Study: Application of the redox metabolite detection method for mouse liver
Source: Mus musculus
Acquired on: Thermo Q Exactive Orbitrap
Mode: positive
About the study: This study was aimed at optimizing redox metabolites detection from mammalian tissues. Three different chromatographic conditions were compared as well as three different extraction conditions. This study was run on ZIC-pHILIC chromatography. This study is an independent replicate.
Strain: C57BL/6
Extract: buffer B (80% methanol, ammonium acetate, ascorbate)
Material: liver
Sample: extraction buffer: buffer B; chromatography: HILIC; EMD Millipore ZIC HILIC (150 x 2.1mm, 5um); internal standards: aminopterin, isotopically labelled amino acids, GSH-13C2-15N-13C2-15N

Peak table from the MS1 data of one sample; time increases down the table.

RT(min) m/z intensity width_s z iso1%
4.85 118.065 6.5e4 26 - -
4.85 190.086 5.7e4 17 - -
4.85 251.047 5.2e4 108 - -
4.85 166.081 4.7e4 15 - -
4.85 580.322 3.9e4 71 - -
4.85 225.196 3.8e4 29 - -
4.85 284.331 3.4e4 65 - -
4.85 866.194 3.3e4 42 - -
4.85 146.118 3.1e4 17 - -
4.85 120.085 2.9e4 8 - -
4.88 103.054 1.0e5 17 - -
4.88 149.060 8.3e4 27 - -
4.88 250.051 6.9e4 20 - -
4.88 454.120 6.6e4 15 - -
4.88 298.114 3.9e4 14 - -
4.88 128.101 3.9e4 14 - -
4.88 217.107 3.9e4 51 - -
4.88 293.174 2.2e4 11 - -
4.90 113.035 1.5e5 20 - -
4.90 210.050 1.1e5 21 - -
4.90 131.049 6.5e4 18 - -
4.90 166.079 5.5e4 18 - -
4.90 245.077 5.0e4 17 - -
4.90 410.186 2.9e4 23 - -
4.90 280.162 2.9e4 38 - -
4.90 371.032 2.8e4 12 - -
4.90 150.103 2.6e4 8 - -
4.93 175.110 7.8e4 17 - -
4.93 267.058 6.9e4 14 - -
4.93 150.076 6.4e4 20 - -
4.93 311.022 6.1e4 26 - -
4.93 166.094 4.3e4 11 - -
4.93 614.483 3.7e4 53 - -
4.93 280.105 3.5e4 11 - -
4.93 125.107 3.4e4 108 - -
4.93 223.107 2.7e4 14 - -
4.95 241.154 7.0e4 38 - -
4.95 153.091 3.8e4 53 - -
4.95 533.110 3.4e4 12 - -
4.95 305.171 3.1e4 30 - -
